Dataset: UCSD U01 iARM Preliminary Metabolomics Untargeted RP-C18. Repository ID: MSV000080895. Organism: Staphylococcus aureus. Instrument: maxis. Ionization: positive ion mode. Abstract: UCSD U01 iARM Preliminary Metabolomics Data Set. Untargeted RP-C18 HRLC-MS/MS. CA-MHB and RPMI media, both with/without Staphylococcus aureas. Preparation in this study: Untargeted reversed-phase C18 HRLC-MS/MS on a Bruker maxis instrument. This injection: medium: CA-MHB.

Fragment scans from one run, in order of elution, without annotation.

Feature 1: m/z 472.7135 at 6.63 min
143.054 (10) 155.080 (13) 160.044 (8) 171.045 (81) 171.086 (7) 181.065 (10) 199.075 (100) 200.036 (9) 200.076 (19) 212.112 (7) 217.064 (14) 229.154 (30) 245.127 (10) 300.066 (7)

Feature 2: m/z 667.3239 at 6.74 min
195.055 (9) 207.948 (7) 213.065 (13) 223.930 (8) 248.933 (7) 264.114 (81) 265.119 (11) 266.112 (11) 292.106 (100) 293.107 (13) 311.116 (8) 360.015 (9) 415.000 (9) 622.031 (17)

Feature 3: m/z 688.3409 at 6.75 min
116.072 (11) 183.150 (39) 184.150 (10) 211.144 (51) 229.155 (6) 268.072 (29) 326.208 (22) 335.149 (100) 336.153 (23) 363.144 (43) 364.152 (9) 460.198 (14) 461.200 (5) 464.260 (7)

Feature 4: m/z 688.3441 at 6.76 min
116.072 (16) 183.149 (81) 211.145 (69) 212.148 (17) 229.152 (20) 250.065 (12) 268.071 (36) 269.072 (16) 326.206 (16) 335.148 (100) 336.153 (18) 363.144 (61) 364.149 (16) 460.193 (11)

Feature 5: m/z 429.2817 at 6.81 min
107.087 (15) 119.087 (17) 128.954 (8) 133.063 (10) 135.040 (8) 135.079 (10) 135.120 (7) 136.086 (7) 171.044 (12) 272.861 (7) 293.961 (7) 314.880 (8) 387.240 (13) 429.281 (100)

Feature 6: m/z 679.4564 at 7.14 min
99.096 (4) 148.053 (4) 242.121 (4) 292.222 (4) 306.860 (4) 314.157 (7) 343.128 (4) 375.896 (4) 403.247 (4) 490.963 (4) 520.641 (5) 611.830 (4) 628.667 (4) 679.458 (100)

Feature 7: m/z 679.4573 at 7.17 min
178.125 (8) 253.078 (8) 308.758 (7) 313.002 (8) 337.243 (10) 362.925 (9) 431.208 (8) 437.200 (8) 437.234 (8) 475.286 (8) 493.062 (9) 672.403 (8) 676.471 (8) 679.456 (100)

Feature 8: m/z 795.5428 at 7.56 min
81.071 (5) 144.933 (5) 175.110 (6) 196.876 (5) 307.014 (4) 371.165 (6) 398.869 (4) 401.214 (4) 445.031 (5) 551.495 (4) 593.065 (5) 656.116 (6) 680.453 (4) 795.543 (100)

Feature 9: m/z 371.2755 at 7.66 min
107.059 (10) 124.091 (11) 136.992 (10) 211.049 (12) 226.765 (10) 233.957 (9) 240.094 (10) 243.004 (11) 266.301 (11) 283.261 (13) 283.316 (9) 315.134 (10) 316.929 (9) 371.275 (100)

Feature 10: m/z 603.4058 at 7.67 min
128.951 (11) 165.093 (10) 175.031 (10) 177.115 (9) 191.109 (12) 197.136 (11) 242.932 (10) 300.046 (10) 341.208 (9) 356.096 (11) 450.242 (11) 518.784 (10) 561.358 (10) 603.403 (100)

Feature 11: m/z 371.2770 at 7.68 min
98.070 (11) 99.997 (11) 167.012 (9) 179.081 (11) 193.118 (9) 197.831 (10) 238.114 (9) 248.197 (10) 271.045 (11) 310.300 (10) 327.225 (11) 351.221 (11) 369.288 (12) 371.273 (100)

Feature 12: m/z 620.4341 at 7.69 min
287.945 (8) 331.954 (16) 351.959 (13) 353.955 (9) 393.970 (27) 413.974 (14) 415.972 (14) 455.987 (24) 475.992 (20) 477.988 (47) 478.983 (8) 540.005 (100) 541.007 (13) 558.015 (31)

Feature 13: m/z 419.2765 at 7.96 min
84.083 (4) 119.052 (4) 133.086 (4) 209.050 (5) 253.119 (4) 254.136 (4) 276.119 (4) 288.111 (7) 293.135 (5) 301.104 (4) 333.165 (5) 379.147 (5) 381.167 (4) 419.275 (100)

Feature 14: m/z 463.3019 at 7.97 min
80.946 (4) 93.061 (6) 122.079 (5) 143.184 (5) 171.063 (4) 176.048 (4) 193.098 (4) 199.093 (4) 264.804 (4) 290.790 (4) 317.237 (4) 337.153 (5) 345.235 (5) 463.301 (100)

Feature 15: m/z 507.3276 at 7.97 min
149.105 (10) 161.017 (6) 164.925 (7) 191.057 (5) 227.139 (6) 229.152 (10) 240.913 (6) 335.865 (6) 345.246 (6) 406.171 (6) 447.033 (6) 490.743 (7) 505.329 (7) 507.329 (100)

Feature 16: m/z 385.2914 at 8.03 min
47.954 (9) 95.087 (12) 107.086 (11) 129.842 (10) 136.007 (10) 147.962 (11) 162.093 (11) 163.153 (10) 183.161 (10) 274.855 (9) 299.069 (10) 337.236 (10) 379.106 (11) 385.292 (100)

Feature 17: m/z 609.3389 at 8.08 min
45.041 (10) 150.056 (7) 175.034 (7) 200.122 (8) 200.944 (6) 242.901 (7) 279.844 (6) 303.184 (7) 366.840 (6) 604.193 (6) 607.325 (11) 607.404 (6) 607.558 (8) 609.337 (100)

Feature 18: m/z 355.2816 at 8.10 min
97.047 (8) 99.073 (7) 124.086 (7) 136.088 (6) 148.082 (10) 149.093 (6) 163.001 (6) 172.080 (6) 230.166 (7) 253.145 (6) 270.139 (6) 296.102 (6) 297.136 (7) 355.280 (100)

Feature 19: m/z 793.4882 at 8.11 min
87.046 (16) 89.062 (30) 131.072 (25) 133.088 (36) 135.077 (15) 175.058 (14) 177.112 (23) 178.154 (14) 281.159 (15) 458.743 (14) 541.776 (15) 591.359 (30) 790.592 (16) 793.490 (100)

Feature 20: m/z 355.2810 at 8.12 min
73.050 (10) 100.065 (7) 101.043 (9) 106.078 (7) 106.137 (8) 109.097 (8) 146.062 (8) 155.067 (7) 161.093 (7) 218.249 (9) 230.140 (15) 258.857 (8) 293.277 (8) 355.279 (100)

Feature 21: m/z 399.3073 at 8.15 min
91.054 (4) 131.976 (4) 133.102 (5) 142.946 (4) 183.147 (5) 184.887 (4) 234.886 (4) 331.945 (5) 340.140 (4) 343.214 (4) 366.974 (5) 367.233 (4) 384.185 (4) 399.308 (100)

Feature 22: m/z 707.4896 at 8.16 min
134.094 (7) 135.090 (5) 183.209 (5) 197.136 (5) 247.204 (4) 275.894 (5) 312.848 (4) 351.232 (5) 360.204 (5) 613.316 (5) 627.004 (5) 663.445 (4) 699.464 (5) 707.490 (100)

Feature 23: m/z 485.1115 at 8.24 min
63.884 (51) 89.064 (62) 129.073 (52) 176.019 (50) 184.892 (52) 224.068 (68) 225.065 (52) 227.041 (80) 284.187 (52) 287.016 (55) 300.066 (67) 302.059 (76) 438.218 (82) 485.108 (100)

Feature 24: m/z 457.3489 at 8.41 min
138.904 (2) 140.070 (2) 154.916 (2) 170.966 (2) 195.151 (1) 203.052 (1) 261.125 (2) 303.139 (1) 319.113 (2) 344.123 (1) 382.897 (1) 399.311 (2) 421.881 (2) 457.349 (100)

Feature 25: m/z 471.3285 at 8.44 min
87.048 (5) 165.004 (4) 212.096 (4) 221.015 (5) 287.090 (5) 300.956 (4) 310.087 (5) 348.651 (4) 356.302 (4) 396.201 (4) 419.818 (4) 469.332 (4) 469.385 (5) 471.328 (100)

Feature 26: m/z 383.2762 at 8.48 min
98.064 (11) 99.065 (10) 107.966 (14) 114.986 (11) 127.080 (9) 133.954 (9) 153.184 (11) 210.049 (8) 266.068 (9) 324.795 (10) 339.943 (9) 366.293 (8) 381.277 (8) 383.277 (100)

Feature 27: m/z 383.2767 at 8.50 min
119.085 (10) 131.084 (11) 146.999 (11) 149.108 (10) 150.983 (10) 163.143 (9) 179.076 (10) 187.148 (10) 198.030 (9) 271.049 (11) 280.120 (9) 295.187 (11) 330.860 (9) 383.275 (100)

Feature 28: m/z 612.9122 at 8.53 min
101.067 (7) 117.091 (8) 157.086 (6) 233.175 (5) 239.091 (6) 313.198 (12) 371.232 (6) 387.228 (7) 389.241 (6) 541.958 (5) 546.628 (7) 581.021 (7) 609.631 (5) 612.913 (100)

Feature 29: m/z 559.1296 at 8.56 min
184.889 (19) 223.064 (38) 225.065 (21) 226.050 (13) 261.092 (12) 267.996 (12) 270.959 (16) 299.059 (18) 299.093 (12) 301.064 (16) 357.069 (14) 358.065 (19) 360.188 (14) 559.132 (100)

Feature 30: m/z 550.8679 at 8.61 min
87.045 (89) 89.051 (41) 90.980 (47) 165.168 (58) 207.980 (46) 233.174 (44) 284.694 (44) 284.956 (39) 299.058 (45) 300.146 (39) 341.187 (49) 515.316 (40) 530.337 (100) 531.348 (41)

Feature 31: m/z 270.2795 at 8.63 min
81.037 (11) 81.069 (12) 83.064 (15) 83.086 (17) 102.095 (12) 119.065 (11) 131.073 (10) 168.979 (12) 213.108 (10) 224.982 (14) 230.147 (18) 230.168 (11) 246.928 (10) 270.280 (100)

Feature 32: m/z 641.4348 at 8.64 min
53.082 (3) 107.987 (4) 117.092 (5) 175.132 (7) 191.132 (3) 233.175 (4) 255.156 (5) 309.323 (3) 389.248 (4) 390.254 (4) 429.280 (3) 589.886 (3) 623.879 (3) 641.435 (100)

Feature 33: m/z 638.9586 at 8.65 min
101.098 (47) 115.078 (41) 117.094 (100) 233.174 (52) 310.231 (41) 313.202 (57) 372.237 (51) 389.253 (42) 429.287 (58) 447.302 (48) 448.355 (42) 505.334 (59) 507.353 (40) 603.396 (52)

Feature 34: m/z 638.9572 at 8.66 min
99.081 (39) 117.092 (82) 120.082 (44) 167.036 (46) 175.132 (100) 297.127 (40) 314.202 (40) 332.214 (50) 353.180 (50) 447.300 (63) 505.338 (44) 564.385 (57) 571.396 (47) 603.253 (47)

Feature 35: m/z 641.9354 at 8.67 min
55.960 (11) 87.042 (9) 97.067 (9) 117.093 (12) 171.010 (9) 176.144 (9) 186.152 (9) 211.093 (9) 233.177 (11) 255.153 (9) 390.258 (9) 417.342 (9) 640.427 (27) 641.936 (100)

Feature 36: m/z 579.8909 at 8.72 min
87.046 (100) 107.970 (20) 145.088 (30) 184.889 (25) 191.900 (20) 203.125 (36) 329.189 (30) 359.219 (21) 373.236 (22) 381.305 (38) 457.277 (24) 475.289 (28) 533.329 (21) 559.361 (39)

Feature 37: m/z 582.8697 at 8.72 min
87.045 (28) 99.081 (11) 107.967 (11) 203.131 (11) 241.112 (11) 249.101 (11) 279.330 (11) 290.937 (11) 342.195 (13) 348.263 (13) 417.246 (12) 475.292 (19) 559.365 (27) 582.873 (100)

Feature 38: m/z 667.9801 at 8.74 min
117.092 (100) 157.115 (14) 175.134 (37) 176.143 (17) 186.122 (13) 233.175 (28) 291.217 (13) 292.220 (16) 313.198 (18) 331.208 (14) 389.250 (13) 505.339 (16) 563.400 (18) 622.030 (60)

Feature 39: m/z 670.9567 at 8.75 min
85.976 (4) 101.062 (4) 117.094 (10) 175.093 (4) 175.134 (6) 215.142 (5) 233.176 (5) 313.197 (7) 373.109 (4) 447.291 (6) 563.369 (4) 619.627 (4) 669.445 (4) 670.959 (100)

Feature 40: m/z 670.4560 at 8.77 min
87.048 (5) 95.093 (4) 117.092 (10) 233.171 (4) 354.222 (3) 371.243 (3) 389.257 (6) 447.288 (3) 487.331 (4) 488.335 (4) 531.486 (4) 545.365 (4) 622.027 (8) 670.457 (100)

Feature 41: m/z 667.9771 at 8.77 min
99.081 (17) 115.077 (29) 117.092 (74) 175.134 (42) 233.176 (30) 331.209 (17) 389.250 (19) 397.957 (17) 415.966 (24) 447.289 (21) 539.342 (17) 545.371 (23) 622.030 (100) 626.001 (16)

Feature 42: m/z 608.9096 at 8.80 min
87.045 (100) 162.051 (31) 233.174 (24) 282.311 (24) 310.313 (22) 341.193 (28) 417.241 (29) 458.300 (26) 475.284 (23) 559.357 (25) 588.388 (45) 588.884 (25) 589.393 (44) 607.402 (26)

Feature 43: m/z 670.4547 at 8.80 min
105.992 (9) 117.096 (14) 156.924 (9) 175.134 (15) 186.125 (8) 214.917 (9) 233.173 (11) 284.812 (9) 380.746 (8) 440.314 (8) 563.370 (8) 619.410 (8) 622.029 (14) 670.453 (100)

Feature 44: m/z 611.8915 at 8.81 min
87.045 (11) 115.075 (5) 283.280 (5) 310.303 (6) 327.335 (5) 328.338 (5) 417.248 (4) 475.286 (8) 559.355 (5) 565.394 (4) 588.387 (16) 588.891 (7) 609.335 (13) 611.889 (100)

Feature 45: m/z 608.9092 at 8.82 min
87.047 (100) 203.130 (14) 204.129 (17) 239.094 (17) 282.282 (16) 284.813 (16) 327.332 (18) 359.218 (22) 417.241 (15) 567.866 (13) 588.387 (31) 588.879 (24) 589.446 (13) 591.376 (13)

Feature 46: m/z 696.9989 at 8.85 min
117.092 (92) 118.097 (36) 175.133 (100) 186.126 (58) 215.143 (40) 233.175 (57) 234.183 (31) 255.159 (30) 291.222 (48) 313.198 (36) 371.240 (31) 389.253 (40) 662.460 (34) 694.470 (55)

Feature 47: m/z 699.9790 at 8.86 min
87.044 (2) 101.062 (3) 117.091 (9) 140.085 (2) 175.134 (3) 233.174 (4) 234.176 (2) 313.202 (4) 389.251 (2) 429.279 (4) 563.376 (3) 609.454 (2) 698.458 (4) 699.979 (100)

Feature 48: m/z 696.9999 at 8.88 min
99.081 (23) 115.077 (41) 117.092 (100) 118.093 (24) 175.134 (47) 186.124 (28) 215.143 (22) 233.175 (77) 389.250 (36) 447.307 (26) 487.320 (24) 677.439 (21) 679.472 (20) 693.457 (22)

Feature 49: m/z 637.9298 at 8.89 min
87.046 (100) 117.090 (24) 124.089 (26) 184.887 (25) 200.124 (27) 203.127 (30) 233.172 (42) 341.191 (38) 359.201 (23) 417.249 (26) 588.884 (32) 617.403 (31) 617.909 (44) 618.410 (32)

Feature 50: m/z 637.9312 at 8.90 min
87.045 (100) 117.091 (57) 175.135 (22) 203.128 (80) 233.172 (26) 234.174 (29) 310.308 (35) 341.191 (21) 359.204 (21) 417.245 (47) 475.284 (24) 588.393 (23) 617.407 (46) 617.908 (41)

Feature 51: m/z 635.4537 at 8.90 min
87.047 (100) 110.079 (24) 117.093 (38) 145.086 (32) 175.134 (41) 177.126 (24) 203.128 (35) 233.168 (29) 254.136 (24) 313.194 (30) 359.205 (24) 417.241 (29) 533.328 (25) 591.367 (32)

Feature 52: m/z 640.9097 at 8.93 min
87.043 (19) 101.099 (18) 115.080 (18) 117.092 (20) 170.964 (21) 310.314 (22) 313.207 (26) 417.263 (18) 453.391 (34) 475.284 (19) 617.412 (21) 618.413 (37) 639.024 (25) 640.913 (100)

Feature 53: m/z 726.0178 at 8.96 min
88.049 (19) 115.077 (24) 117.093 (100) 175.133 (51) 186.127 (32) 233.177 (43) 255.157 (25) 291.216 (41) 371.231 (23) 429.284 (36) 487.325 (24) 551.504 (53) 669.413 (24) 685.426 (50)

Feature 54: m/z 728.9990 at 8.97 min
117.092 (12) 157.119 (3) 175.137 (5) 186.123 (4) 233.175 (7) 313.198 (3) 445.279 (3) 447.291 (3) 487.322 (6) 506.353 (3) 622.424 (3) 661.444 (3) 727.490 (5) 729.000 (100)

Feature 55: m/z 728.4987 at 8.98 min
99.083 (4) 117.091 (9) 118.096 (3) 175.132 (8) 186.124 (3) 233.175 (4) 251.178 (3) 313.202 (3) 331.202 (2) 389.250 (3) 429.280 (3) 488.332 (3) 545.379 (3) 728.496 (100)

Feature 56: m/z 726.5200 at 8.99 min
115.076 (21) 117.092 (100) 118.095 (21) 175.133 (79) 186.123 (28) 233.172 (58) 255.156 (17) 291.213 (20) 389.252 (18) 447.297 (17) 487.318 (24) 505.335 (18) 551.505 (21) 679.457 (18)

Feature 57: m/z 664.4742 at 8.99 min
87.045 (100) 117.094 (25) 145.086 (15) 175.133 (28) 190.903 (15) 203.128 (41) 204.132 (19) 284.817 (18) 341.191 (15) 359.207 (15) 399.231 (17) 457.277 (15) 475.289 (17) 622.028 (36)

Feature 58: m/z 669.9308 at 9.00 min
87.045 (7) 145.086 (7) 203.128 (4) 255.156 (4) 319.209 (4) 341.189 (6) 417.244 (10) 475.288 (4) 591.367 (5) 622.031 (5) 646.432 (13) 646.931 (12) 647.429 (6) 669.931 (100)

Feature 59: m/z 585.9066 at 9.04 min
107.968 (37) 115.075 (44) 157.123 (68) 158.960 (39) 197.167 (36) 273.209 (38) 284.808 (54) 371.243 (45) 487.314 (56) 565.382 (100) 565.883 (57) 582.819 (40) 582.873 (78) 583.373 (58)

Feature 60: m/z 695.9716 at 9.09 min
87.046 (100) 99.077 (13) 117.094 (16) 145.086 (13) 200.122 (13) 203.129 (47) 261.168 (21) 417.240 (19) 429.272 (12) 475.291 (14) 533.330 (17) 646.426 (13) 675.442 (71) 675.947 (21)

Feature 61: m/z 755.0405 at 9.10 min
99.082 (24) 115.075 (51) 117.092 (69) 146.114 (15) 157.107 (33) 175.133 (100) 186.123 (40) 233.174 (66) 234.177 (26) 291.216 (16) 313.203 (19) 389.243 (15) 661.453 (17) 720.494 (16)

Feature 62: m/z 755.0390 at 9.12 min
115.076 (51) 117.091 (100) 175.134 (99) 176.140 (22) 186.126 (45) 233.174 (35) 291.214 (19) 313.196 (20) 429.281 (21) 445.290 (20) 447.286 (31) 505.339 (22) 621.419 (26) 738.524 (23)

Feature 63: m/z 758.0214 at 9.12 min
87.044 (5) 99.083 (5) 117.092 (13) 118.095 (4) 175.133 (17) 175.158 (4) 176.137 (4) 233.174 (7) 331.205 (5) 371.244 (4) 389.257 (6) 505.332 (4) 756.509 (19) 758.019 (100)

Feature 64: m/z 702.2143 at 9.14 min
223.064 (51) 225.042 (27) 281.051 (26) 285.008 (41) 297.081 (29) 299.061 (67) 300.064 (34) 355.070 (100) 356.071 (66) 357.067 (31) 359.028 (62) 360.027 (31) 371.100 (35) 429.087 (35)

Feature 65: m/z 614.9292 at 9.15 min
87.045 (64) 115.082 (59) 157.122 (87) 176.072 (51) 206.140 (53) 233.177 (51) 282.813 (52) 429.280 (100) 438.060 (57) 588.510 (51) 594.421 (85) 597.397 (50) 597.611 (50) 611.369 (54)

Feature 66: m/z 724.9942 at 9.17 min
87.046 (100) 115.076 (31) 117.091 (45) 145.085 (30) 203.129 (62) 204.129 (30) 215.143 (26) 319.210 (26) 342.191 (27) 417.245 (34) 457.268 (29) 649.415 (29) 704.463 (31) 704.980 (26)

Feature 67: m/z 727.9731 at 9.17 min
87.045 (12) 145.089 (5) 175.134 (6) 200.121 (5) 203.125 (10) 261.172 (7) 371.242 (5) 417.239 (5) 475.286 (8) 704.469 (14) 704.962 (16) 705.472 (6) 707.442 (7) 727.974 (100)

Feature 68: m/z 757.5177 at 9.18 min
115.072 (14) 158.124 (15) 165.933 (15) 187.127 (15) 282.845 (16) 289.206 (15) 299.061 (28) 341.011 (15) 343.187 (15) 582.900 (15) 727.461 (15) 728.475 (23) 735.765 (15) 757.517 (100)

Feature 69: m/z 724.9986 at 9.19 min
87.046 (100) 117.092 (39) 145.087 (10) 203.129 (42) 255.154 (17) 261.170 (19) 341.190 (11) 359.206 (18) 417.253 (14) 475.293 (10) 545.366 (11) 551.504 (15) 704.473 (30) 704.972 (33)

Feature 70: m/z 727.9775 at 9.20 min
87.047 (12) 190.906 (4) 200.122 (4) 203.132 (6) 204.133 (5) 261.170 (4) 319.211 (4) 359.209 (4) 399.234 (5) 533.335 (5) 649.417 (4) 704.477 (6) 704.977 (4) 727.978 (100)

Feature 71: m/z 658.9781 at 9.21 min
87.050 (59) 115.081 (100) 117.089 (49) 175.133 (53) 177.122 (81) 216.167 (50) 295.190 (68) 338.112 (53) 346.783 (53) 395.149 (48) 429.281 (81) 446.252 (52) 583.414 (51) 640.432 (54)

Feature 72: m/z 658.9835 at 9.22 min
115.085 (45) 117.092 (52) 133.090 (39) 157.125 (100) 159.144 (55) 206.142 (38) 215.203 (45) 251.185 (42) 284.860 (39) 291.221 (70) 371.252 (50) 375.233 (35) 429.295 (44) 640.434 (51)

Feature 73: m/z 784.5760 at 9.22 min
87.049 (22) 115.076 (33) 117.094 (100) 118.095 (19) 175.137 (68) 176.135 (22) 186.126 (34) 215.149 (38) 233.179 (59) 234.181 (23) 291.215 (51) 389.251 (26) 487.326 (23) 719.490 (18)

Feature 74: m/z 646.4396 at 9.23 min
87.047 (22) 115.084 (13) 157.126 (33) 205.106 (14) 215.170 (16) 255.159 (17) 417.249 (16) 429.295 (16) 475.298 (17) 482.312 (13) 544.195 (13) 623.448 (26) 623.933 (16) 646.438 (100)

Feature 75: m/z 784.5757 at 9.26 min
99.084 (26) 115.077 (54) 117.093 (100) 175.136 (89) 186.129 (58) 233.178 (84) 244.174 (31) 255.160 (19) 284.811 (19) 313.206 (19) 389.261 (57) 621.426 (20) 738.514 (18) 744.543 (18)

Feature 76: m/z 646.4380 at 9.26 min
87.050 (16) 98.983 (18) 99.081 (15) 107.970 (15) 157.123 (42) 166.096 (14) 184.890 (19) 284.819 (17) 421.219 (15) 429.293 (28) 568.860 (15) 623.435 (19) 623.945 (16) 646.438 (100)

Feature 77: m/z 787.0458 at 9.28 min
87.049 (17) 117.093 (20) 175.134 (14) 191.123 (9) 233.180 (18) 255.154 (10) 360.099 (10) 371.252 (12) 389.251 (9) 475.171 (10) 488.334 (9) 505.349 (9) 785.537 (28) 787.051 (100)

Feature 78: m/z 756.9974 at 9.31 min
87.046 (17) 198.866 (5) 200.124 (5) 203.130 (12) 233.178 (3) 341.194 (5) 417.247 (6) 475.287 (6) 707.456 (4) 728.260 (4) 733.491 (8) 734.000 (11) 734.503 (9) 756.996 (100)

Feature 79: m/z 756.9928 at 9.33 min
81.073 (7) 87.045 (11) 157.122 (7) 203.130 (15) 227.104 (10) 359.202 (8) 417.249 (14) 457.285 (9) 649.407 (10) 675.933 (8) 732.739 (7) 733.991 (12) 734.502 (7) 756.997 (100)

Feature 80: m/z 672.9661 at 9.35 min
82.949 (46) 85.080 (42) 99.082 (40) 157.123 (100) 203.121 (59) 215.165 (50) 284.811 (39) 295.192 (69) 647.945 (46) 652.440 (59) 652.939 (42) 669.428 (68) 669.929 (92) 670.441 (51)

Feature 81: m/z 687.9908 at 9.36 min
80.949 (58) 82.947 (53) 100.087 (58) 100.112 (62) 157.123 (85) 215.168 (56) 221.134 (56) 242.292 (55) 276.906 (56) 435.177 (55) 527.355 (59) 670.030 (54) 685.430 (100) 686.451 (70)

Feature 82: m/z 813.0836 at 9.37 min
99.082 (21) 117.091 (100) 118.096 (29) 175.133 (34) 233.174 (37) 251.194 (27) 255.158 (23) 371.243 (21) 389.255 (25) 487.320 (20) 505.334 (23) 603.409 (31) 679.458 (24) 796.538 (23)

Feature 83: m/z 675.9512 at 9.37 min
87.052 (16) 99.082 (20) 149.135 (15) 157.124 (28) 215.169 (18) 223.229 (16) 233.912 (15) 255.148 (16) 429.285 (16) 649.408 (14) 652.444 (21) 652.958 (22) 654.931 (21) 675.950 (100)

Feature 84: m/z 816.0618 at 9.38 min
87.048 (5) 117.091 (16) 175.133 (10) 215.141 (8) 233.175 (6) 255.155 (7) 291.216 (9) 447.290 (7) 737.494 (6) 785.519 (7) 786.008 (10) 808.641 (9) 814.548 (7) 816.061 (100)

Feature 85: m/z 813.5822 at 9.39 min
115.073 (20) 117.092 (100) 175.135 (22) 186.124 (25) 215.148 (21) 233.174 (67) 313.194 (23) 371.238 (17) 387.235 (16) 389.248 (16) 429.277 (14) 679.458 (18) 785.506 (17) 786.520 (14)

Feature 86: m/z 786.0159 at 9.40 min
87.045 (21) 99.081 (6) 145.085 (5) 200.121 (7) 203.127 (16) 261.171 (6) 319.210 (9) 533.326 (5) 757.995 (5) 762.511 (7) 763.007 (6) 763.512 (8) 764.017 (6) 786.015 (100)

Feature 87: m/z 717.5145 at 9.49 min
81.071 (37) 99.082 (65) 107.967 (28) 115.076 (40) 138.911 (28) 139.099 (30) 157.123 (100) 175.137 (30) 177.118 (34) 196.865 (29) 360.329 (31) 429.272 (37) 487.324 (37) 714.509 (29)

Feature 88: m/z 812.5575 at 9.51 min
87.046 (100) 117.094 (34) 145.086 (30) 175.134 (18) 203.130 (86) 229.145 (25) 233.172 (17) 261.169 (28) 262.175 (17) 429.283 (18) 475.289 (16) 649.425 (20) 765.499 (17) 792.035 (23)

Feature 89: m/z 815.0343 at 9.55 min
87.046 (12) 88.051 (6) 200.123 (9) 203.126 (12) 229.142 (10) 261.168 (14) 359.203 (8) 417.251 (7) 473.279 (8) 475.294 (10) 591.369 (7) 765.503 (6) 791.517 (9) 815.036 (100)

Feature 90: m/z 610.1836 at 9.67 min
147.069 (15) 149.044 (31) 167.056 (44) 221.085 (30) 239.096 (48) 240.096 (17) 281.050 (16) 285.010 (41) 299.060 (51) 355.068 (100) 356.067 (33) 357.067 (21) 418.992 (25) 419.996 (15)

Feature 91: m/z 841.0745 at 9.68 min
87.045 (100) 88.053 (42) 115.076 (35) 145.086 (57) 175.135 (54) 200.121 (98) 203.128 (97) 204.130 (54) 233.175 (64) 247.187 (42) 261.165 (48) 287.181 (38) 341.191 (44) 820.544 (57)
